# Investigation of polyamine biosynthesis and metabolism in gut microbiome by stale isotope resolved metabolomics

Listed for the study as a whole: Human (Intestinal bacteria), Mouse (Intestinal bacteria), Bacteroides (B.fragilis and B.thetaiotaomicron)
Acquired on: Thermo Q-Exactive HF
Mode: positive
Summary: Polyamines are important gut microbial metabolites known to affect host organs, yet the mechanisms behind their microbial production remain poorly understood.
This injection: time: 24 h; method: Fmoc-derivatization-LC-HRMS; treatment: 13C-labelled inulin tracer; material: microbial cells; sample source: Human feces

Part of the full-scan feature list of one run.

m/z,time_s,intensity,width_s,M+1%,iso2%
130.119,620,8.6e5,2,11,-
102.128,620,2.5e6,4,-,-
80.050,620,1.5e6,3,11,-
136.021,621,1.5e6,5,-,-
130.199,621,8.9e5,5,-,-
131.156,621,1.2e6,1,-,-
91.039,622,1.1e6,11,-,-
131.157,622,1.0e6,2,-,-
131.166,622,5.6e5,1,-,-
130.163,622,1.7e6,25,-,-
80.050,622,1.5e6,4,-,-
249.184,624,4.9e5,7,-,-
89.060,625,2.2e6,8,-,-
114.092,626,2.6e6,8,-,-
136.021,626,1.5e6,3,-,-
204.138,626,1.3e6,6,-,-
81.070,626,1.5e6,7,-,-
102.128,627,2.4e6,7,-,-
101.096,627,1.2e6,25,-,-
95.086,627,5.0e5,40,-,-
116.053,627,1.3e6,51,-,-
594.259,627,6.3e5,6,45,-
599.214,627,5.2e5,5,-,-
131.157,628,1.1e6,1,-,-
578.236,628,5.8e5,5,27,-
80.050,628,1.4e6,2,-,-
89.060,629,2.0e6,5,-,-
81.070,629,1.4e6,2,-,-
114.091,629,2.4e6,10,-,-
577.232,629,1.5e6,5,-,-
235.169,629,7.4e5,6,-,-
102.128,630,2.4e6,3,-,-
88.113,630,2.4e6,11,-,-
80.050,630,1.4e6,2,-,-
81.070,632,1.4e6,9,-,-
102.092,632,6.0e5,65,-,-
89.060,632,1.9e6,4,-,-
102.128,633,2.3e6,2,-,-
359.294,633,1.3e6,7,29,-
258.242,633,5.7e5,15,-,-
91.039,634,1.1e6,6,-,-
131.157,635,1.1e6,1,-,-
220.112,635,1.3e6,6,26,-
131.156,636,1.3e6,5,-,-
89.060,636,1.8e6,3,-,-
369.180,638,5.1e5,5,-,-
131.156,639,1.2e6,3,-,-
608.274,639,1.1e6,5,36,12
613.230,639,1.1e6,7,44,-
130.199,640,9.7e5,3,-,-
114.091,641,2.5e6,15,-,-
88.113,641,2.3e6,2,-,-
130.154,641,2.7e6,5,-,-
81.070,641,1.4e6,4,-,-
130.119,641,1.0e6,2,-,-
130.121,642,7.9e5,2,-,-
131.156,643,1.2e6,3,-,-
130.199,643,9.4e5,2,-,-
80.050,643,1.5e6,4,-,-
88.113,644,2.3e6,3,-,-
102.128,644,2.5e6,4,-,-
131.156,646,1.2e6,5,-,-
88.113,647,2.4e6,2,-,-
102.128,647,2.4e6,2,-,-
207.174,647,4.8e5,8,-,-
88.113,648,2.3e6,1,-,-
81.070,648,1.2e6,1,-,-
89.060,648,1.9e6,17,-,-
356.279,648,6.8e5,6,-,-
80.050,648,1.5e6,2,-,-
183.101,649,6.0e5,6,-,-
102.128,649,2.7e6,7,-,-
277.179,649,9.1e5,6,19,-
121.065,649,6.3e5,8,-,-
312.253,651,2.3e6,6,17,-
80.050,651,1.6e6,5,-,-
118.086,651,1.2e6,5,-,-
118.065,651,7.7e5,15,15,-
131.156,651,1.4e6,6,-,-
197.117,652,5.9e5,7,-,-
130.119,653,1.1e6,1,11,-
118.086,653,1.1e6,5,-,-
130.121,653,7.4e5,1,17,-
80.050,655,1.5e6,6,-,-
88.113,656,2.6e6,8,-,-
102.128,656,2.5e6,5,-,-
130.199,656,1.1e6,6,-,-
114.091,656,2.1e6,4,-,-
100.076,656,4.8e5,201,-,-
89.060,657,1.7e6,5,-,-
114.091,657,2.1e6,4,-,-
88.113,658,2.5e6,2,-,-
465.274,658,2.1e6,6,36,8
101.060,659,2.3e6,1,-,-
102.128,660,2.7e6,4,-,-
130.199,660,1.1e6,3,10,-
130.118,660,1.1e6,2,-,-
259.190,662,1.2e6,7,24,-
130.120,662,1.1e6,7,-,-
88.113,662,2.5e6,5,-,-
101.060,663,2.8e6,4,-,-
130.199,663,9.7e5,4,-,-
177.164,664,9.4e5,6,16,-
130.154,664,2.9e6,11,-,-
272.258,664,5.0e5,22,12,-
81.070,665,1.1e6,9,-,-
114.091,665,2.2e6,9,-,-
568.456,665,5.4e5,5,47,-
131.156,666,1.4e6,5,-,-
88.113,667,2.7e6,4,-,-
102.128,667,2.5e6,6,-,-
378.094,667,5.4e5,9,-,-
101.060,668,2.4e6,4,-,-
131.156,668,1.5e6,3,-,-
341.283,669,9.3e5,6,-,-
88.113,669,2.5e6,4,-,-
101.096,669,8.6e5,23,-,-
102.128,669,2.8e6,10,-,-
223.096,670,5.7e5,6,-,-
114.091,670,1.7e6,6,-,-
131.157,670,1.2e6,2,-,-
104.050,670,8.9e5,5,-,-
101.060,671,2.5e6,3,-,-
81.070,671,1.1e6,13,-,-
149.017,671,7.3e5,3,-,-
273.184,671,8.4e5,5,-,-
99.081,672,2.7e6,1,-,-
303.180,672,7.6e5,7,11,-
324.216,672,5.0e5,10,-,-
167.034,672,4.9e5,7,-,-
99.081,673,2.9e6,1,-,-
302.144,673,1.1e6,8,-,-
317.114,673,4.8e5,9,-,-
151.027,674,1.0e6,8,12,-
281.165,674,9.7e5,7,-,-
121.028,674,2.2e6,7,8,-
130.198,674,1.1e6,2,8,-
101.060,675,2.5e6,5,-,-
149.017,675,1.3e6,5,-,-
130.118,675,1.0e6,2,-,-
149.017,675,1.0e6,5,-,-
131.156,676,1.6e6,5,-,-
124.087,676,9.2e5,67,-,-
149.018,676,7.2e5,3,-,-
130.121,676,9.1e5,1,-,-
114.091,677,1.7e6,3,-,-
427.356,677,1.0e6,7,-,-
130.118,677,7.5e5,2,-,-
131.156,678,1.5e6,2,-,-
118.065,678,5.1e5,26,-,-
130.119,678,1.1e6,2,-,-
130.154,678,3.0e6,7,-,-
101.060,678,2.2e6,2,-,-
91.039,679,7.1e5,31,-,-
99.081,680,2.9e6,4,-,-
114.092,680,1.7e6,4,-,-
130.199,680,1.2e6,4,-,-
130.167,680,7.4e5,18,-,-
102.128,681,2.9e6,5,-,-
99.081,682,2.8e6,2,-,-
537.256,682,5.1e5,7,-,-
81.070,683,8.3e5,3,-,-
337.154,684,1.7e6,6,20,-
550.269,684,1.5e6,7,-,-
99.081,684,3.0e6,3,-,-
88.113,685,2.5e6,2,7,-
115.087,685,7.5e5,7,-,-
551.273,685,5.1e5,7,-,-
131.156,685,1.5e6,4,-,-
555.225,686,2.7e6,8,32,6
114.091,686,1.9e6,6,-,-
311.175,686,1.0e6,7,22,-
501.284,686,6.7e5,7,35,-
578.301,686,6.3e5,8,-,-
178.078,686,4.7e5,4,-,-
353.195,686,4.7e5,8,-,-
80.050,687,1.6e6,2,-,-
131.156,687,1.4e6,4,-,-
81.070,688,8.1e5,24,-,-
104.050,691,6.3e5,3,-,-
99.081,691,2.4e6,3,-,-
101.096,691,5.6e5,24,-,-
102.128,692,3.0e6,10,-,-
114.091,692,1.7e6,2,-,-
131.156,692,1.5e6,4,-,-
283.263,692,6.3e5,7,21,-
101.060,693,1.9e6,4,-,-
88.113,694,2.7e6,8,-,-
99.081,695,2.4e6,2,9,-
495.191,697,2.4e6,5,28,-
88.113,697,2.8e6,1,7,-
99.081,697,2.3e6,2,-,-
130.200,699,1.0e6,2,11,-
592.316,699,6.6e5,8,-,-
131.156,699,1.6e6,3,-,-
130.198,699,1.1e6,2,11,-
102.128,700,2.8e6,2,-,-
129.102,700,7.9e5,6,-,-
102.128,701,2.7e6,5,-,-
99.081,701,2.3e6,15,-,-
